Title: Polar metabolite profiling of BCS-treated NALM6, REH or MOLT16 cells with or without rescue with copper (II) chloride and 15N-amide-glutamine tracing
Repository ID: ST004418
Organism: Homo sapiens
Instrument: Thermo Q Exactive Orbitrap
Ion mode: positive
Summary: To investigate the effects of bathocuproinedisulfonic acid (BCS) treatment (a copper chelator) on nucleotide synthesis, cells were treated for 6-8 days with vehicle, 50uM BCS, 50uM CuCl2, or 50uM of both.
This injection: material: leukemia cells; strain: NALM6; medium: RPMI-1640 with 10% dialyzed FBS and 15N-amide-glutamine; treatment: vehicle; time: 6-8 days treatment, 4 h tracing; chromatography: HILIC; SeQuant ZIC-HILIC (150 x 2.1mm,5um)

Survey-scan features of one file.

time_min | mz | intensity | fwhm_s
3.34 | 101.071 | 6.0e5 | 9
3.34 | 126.103 | 5.2e5 | 6
3.34 | 97.076 | 5.0e5 | 7
3.34 | 154.098 | 3.7e5 | 10
3.34 | 110.071 | 3.1e5 | 10
3.34 | 89.071 | 1.8e5 | 84
3.34 | 99.055 | 1.7e5 | 32
3.34 | 138.103 | 1.4e5 | 7
3.34 | 484.901 | 1.2e5 | 37
3.34 | 132.102 | 9.5e4 | 21
3.34 | 199.108 | 7.2e4 | 18
3.37 | 218.066 | 3.1e5 | 19
3.37 | 134.081 | 3.0e5 | 15
3.37 | 216.134 | 2.2e5 | 19
3.37 | 243.111 | 2.2e5 | 19
3.37 | 207.074 | 1.4e5 | 12
3.37 | 239.175 | 1.1e5 | 32
3.37 | 280.099 | 7.9e4 | 19
3.37 | 147.081 | 7.8e4 | 25
3.37 | 906.598 | 6.1e4 | 16
3.39 | 142.050 | 2.6e5 | 21
3.39 | 100.039 | 2.1e5 | 19
3.39 | 277.218 | 1.7e5 | 31
3.39 | 912.844 | 1.6e5 | 20
3.39 | 288.070 | 1.2e5 | 10
3.39 | 472.915 | 1.1e5 | 18
3.39 | 130.050 | 8.6e4 | 29
3.39 | 799.634 | 8.4e4 | 23
3.42 | 290.086 | 6.5e5 | 18
3.42 | 222.097 | 2.4e5 | 15
3.42 | 153.066 | 1.6e5 | 45
3.42 | 121.040 | 1.5e5 | 29
3.42 | 203.062 | 8.4e4 | 44
3.44 | 482.905 | 6.6e5 | 37
3.44 | 245.065 | 1.5e5 | 13
3.44 | 271.044 | 1.0e5 | 20
3.44 | 377.144 | 8.7e4 | 12
3.44 | 172.097 | 8.3e4 | 19
3.44 | 791.620 | 7.1e4 | 9
3.47 | 152.071 | 6.7e5 | 16
3.47 | 910.846 | 4.5e5 | 22
3.47 | 124.039 | 1.7e5 | 29
3.47 | 134.060 | 1.6e5 | 19
3.47 | 306.080 | 1.1e5 | 20
3.49 | 128.071 | 2.4e5 | 23
3.49 | 139.050 | 2.4e5 | 21
3.49 | 532.015 | 2.2e5 | 26
3.49 | 118.123 | 1.1e5 | 20
3.51 | 95.060 | 4.1e5 | 16
3.51 | 86.060 | 1.2e5 | 107
3.51 | 172.116 | 8.0e4 | 47
3.54 | 269.045 | 5.6e5 | 13
3.54 | 235.007 | 4.4e5 | 18
3.54 | 150.055 | 3.1e5 | 19
3.54 | 599.056 | 2.0e5 | 23
3.54 | 234.011 | 1.1e5 | 13
3.54 | 330.098 | 9.2e4 | 9
3.54 | 237.163 | 6.7e4 | 19
3.56 | 905.890 | 3.7e5 | 25
3.56 | 894.847 | 3.4e5 | 19
3.56 | 572.008 | 2.1e5 | 18
3.56 | 268.049 | 1.4e5 | 12
3.56 | 116.071 | 1.3e5 | 87
3.56 | 537.193 | 1.2e5 | 103
3.56 | 900.856 | 1.1e5 | 15
3.56 | 97.652 | 1.0e5 | 15
3.56 | 157.030 | 1.0e5 | 15
3.56 | 252.033 | 9.7e4 | 10
3.56 | 536.166 | 8.7e4 | 37
3.59 | 534.013 | 5.9e5 | 7
3.59 | 137.082 | 5.5e5 | 10
3.59 | 98.071 | 4.4e5 | 7
3.59 | 475.012 | 1.7e5 | 10
3.59 | 126.066 | 1.7e5 | 13
3.59 | 115.039 | 1.7e5 | 20
3.59 | 476.005 | 1.2e5 | 33
3.59 | 442.911 | 1.1e5 | 41
3.59 | 213.059 | 7.5e4 | 22
3.59 | 461.206 | 7.4e4 | 13
3.61 | 182.066 | 2.0e5 | 17
3.61 | 214.071 | 1.8e5 | 36
3.61 | 157.170 | 1.1e5 | 50
3.61 | 270.315 | 1.0e5 | 58
3.64 | 127.087 | 4.2e5 | 26
3.64 | 164.055 | 3.1e5 | 20
3.64 | 150.076 | 1.8e5 | 23
3.64 | 459.993 | 9.7e4 | 19
3.64 | 188.092 | 8.7e4 | 13
3.66 | 199.027 | 5.5e5 | 17
3.66 | 174.076 | 4.6e5 | 19
3.66 | 523.956 | 2.2e5 | 28
3.66 | 262.091 | 1.9e5 | 20
3.66 | 201.024 | 1.7e5 | 20
3.66 | 243.097 | 1.3e5 | 41
3.66 | 97.102 | 1.3e5 | 22
3.66 | 174.113 | 1.0e5 | 16
3.66 | 278.086 | 9.9e4 | 12
3.66 | 742.572 | 6.9e4 | 9
3.66 | 183.102 | 6.4e4 | 15
3.68 | 186.076 | 5.6e5 | 15
